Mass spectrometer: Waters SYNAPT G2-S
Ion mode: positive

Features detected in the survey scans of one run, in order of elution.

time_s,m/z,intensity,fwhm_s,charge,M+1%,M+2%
1301,823.1681,9.2e2,46,-,-,-
1301,539.2730,8.6e2,105,-,-,-
1301,331.2081,8.4e2,26,-,-,-
1301,693.4403,8.3e2,33,-,-,-
1301,517.3491,7.0e2,109,-,-,-
1301,534.1817,6.1e2,67,-,-,-
1301,120.1021,5.8e2,29,-,-,-
1301,798.1183,5.3e2,33,-,-,-
1305,684.0925,1.3e3,67,-,-,-
1305,783.1836,1.2e3,163,-,-,-
1305,663.4460,9.8e2,88,-,-,-
1305,762.1977,8.6e2,59,-,-,-
1305,691.2296,6.5e2,37,-,-,-
1305,801.2189,5.5e2,33,-,-,-
1305,166.1593,4.4e2,42,-,-,-
1308,743.2378,1.1e3,55,-,-,-
1308,744.2348,9.2e2,104,-,-,-
1308,509.1766,6.7e2,155,-,-,-
1308,550.1545,6.4e2,81,-,-,-
1308,470.1111,5.9e2,59,-,-,-
1313,840.1653,1.6e3,50,-,-,-
1313,583.1751,8.9e2,92,-,-,-
1313,787.3189,8.5e2,104,-,-,-
1313,402.3560,8.1e2,55,-,-,-
1313,329.3147,7.0e2,79,-,-,-
1313,847.2457,6.8e2,34,-,-,-
1313,284.1360,6.2e2,92,-,-,-
1313,619.0959,5.6e2,21,-,-,-
1317,685.2297,2.6e3,139,-,-,-
1317,639.1779,1.2e3,38,-,-,-
1317,649.4167,9.9e2,59,-,-,-
1317,629.3113,6.5e2,50,-,-,-
1317,671.1815,5.7e2,62,-,-,-
1317,714.2188,5.6e2,46,-,-,-
1322,757.1233,8.5e2,100,-,-,-
1322,589.1086,8.3e2,38,-,-,-
1322,167.1540,5.5e2,26,-,-,-
1322,176.1068,5.0e2,38,-,-,-
1325,679.1286,1.4e3,83,-,-,-
1325,835.1667,1.1e3,67,-,-,-
1325,357.0662,1.0e3,155,-,-,-
1325,811.1493,8.2e2,34,-,-,-
1325,726.9807,5.7e2,33,-,-,-
1325,184.1693,5.3e2,29,-,-,-
1325,769.2839,5.2e2,34,-,-,-
1325,400.1086,5.2e2,38,-,-,-
1325,307.2011,4.8e2,33,-,-,-
1330,785.2236,1.7e3,64,-,-,-
1330,803.2287,1.5e3,97,-,-,-
1330,804.2224,1.3e3,29,-,-,-
1330,743.1715,1.1e3,92,-,-,-
1330,808.2922,8.5e2,88,-,-,-
1330,836.2196,8.4e2,33,-,-,-
1334,539.1858,8.9e2,131,-,-,-
1334,705.1737,7.9e2,67,-,-,-
1334,659.0702,7.5e2,109,-,-,-
1334,617.1228,7.0e2,114,-,-,-
1334,533.1423,5.7e2,34,-,-,-
1334,164.1282,5.7e2,80,-,-,-
1334,144.1017,5.4e2,38,-,-,-
1334,327.3800,5.4e2,42,-,-,-
1338,783.1522,2.4e3,50,-,-,-
1338,763.2572,1.5e3,33,-,-,-
1338,825.2753,1.3e3,92,-,-,-
1338,756.1254,9.6e2,240,-,-,-
1338,815.2066,9.4e2,150,-,-,-
1338,664.4537,6.9e2,54,-,-,-
1338,306.3050,6.7e2,21,-,-,-
1338,213.8468,6.0e2,59,-,-,-
1343,731.2006,1.6e3,76,-,-,-
1343,567.3232,1.1e3,75,-,-,-
1343,747.1709,9.9e2,38,-,-,-
1343,678.0731,7.4e2,81,-,-,-
1343,813.2641,6.6e2,29,-,-,-
1343,365.2757,6.5e2,130,-,-,-
1343,129.1388,6.3e2,55,-,-,-
1343,329.2291,6.0e2,59,-,-,-
1346,743.1903,2.4e3,100,-,-,-
1346,638.1742,1.4e3,38,-,-,-
1346,786.3226,1.3e3,50,-,-,-
1346,651.0574,6.9e2,24,-,-,-
1346,534.1085,6.2e2,88,-,-,-
1346,737.1571,6.1e2,17,-,-,-
1346,805.2142,5.9e2,34,-,-,-
1346,611.3497,5.7e2,38,-,-,-
1351,810.1437,3.5e3,29,-,-,-
1351,785.3221,1.6e3,29,-,-,-
1351,256.9635,8.3e2,117,-,-,-
1351,829.2396,8.3e2,285,-,-,-
1351,838.1966,7.2e2,76,-,-,-
1351,101.9501,6.6e2,155,-,-,-
1351,469.0720,6.2e2,59,-,-,-
1351,285.2023,5.6e2,59,-,-,-
1355,782.2491,1.7e3,47,-,-,-
1355,837.2327,1.0e3,59,-,-,-
1355,627.3233,7.9e2,45,-,-,-
1355,676.1007,7.7e2,143,-,-,-
1355,477.2921,6.6e2,42,-,-,-
1355,593.1767,6.5e2,75,-,-,-
1355,738.2684,6.2e2,130,-,-,-
